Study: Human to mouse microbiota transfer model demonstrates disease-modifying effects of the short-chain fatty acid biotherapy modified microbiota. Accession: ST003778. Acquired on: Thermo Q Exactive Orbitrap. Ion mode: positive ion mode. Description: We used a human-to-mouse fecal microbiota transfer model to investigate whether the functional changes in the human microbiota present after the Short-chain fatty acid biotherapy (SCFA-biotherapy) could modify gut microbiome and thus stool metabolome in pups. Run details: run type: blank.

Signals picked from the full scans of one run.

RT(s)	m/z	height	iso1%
1707	566.4282	3.0e5	-
1707	404.2341	2.9e5	-
1708	680.4535	4.0e5	-
1708	182.1542	2.9e5	-
1710	462.3535	5.6e5	-
1710	340.6805	5.0e5	-
1710	370.2333	2.8e5	-
1712	130.9669	7.1e5	-
1712	404.7325	4.9e5	-
1712	172.1701	2.9e5	-
1714	340.1778	7.9e5	-
1715	182.0098	4.1e5	-
1715	103.0867	3.5e5	-
1716	227.1994	5.1e5	-
1716	103.9557	4.8e5	-
1716	132.9650	2.9e5	-
1716	113.0711	2.8e5	-
1718	340.1897	1.2e6	40
1718	453.2369	6.1e5	-
1718	227.1386	4.5e5	-
1718	453.4307	4.5e5	-
1718	313.1760	4.4e5	-
1718	340.8178	3.5e5	-
1718	384.2219	2.9e5	-
1719	255.1341	3.4e5	-
1720	343.1542	3.0e5	-
1722	340.3405	7.2e5	-
1722	227.1994	3.1e5	-
1723	340.3305	1.2e6	-
1723	453.2185	4.2e5	-
1725	453.2583	2.8e5	-
1732	103.0868	3.1e5	-
1739	107.9670	5.3e5	-
1742	103.0868	3.3e5	-
1756	151.0329	1.8e6	9
1767	103.0868	4.8e5	-
1794	103.0868	2.9e5	-
1801	103.0868	3.5e5	-
1801	119.0819	3.2e5	-
1845	103.0868	3.5e5	-
1845	119.0818	2.9e5	-
1892	103.0868	2.7e5	-
1896	102.0915	3.5e5	-
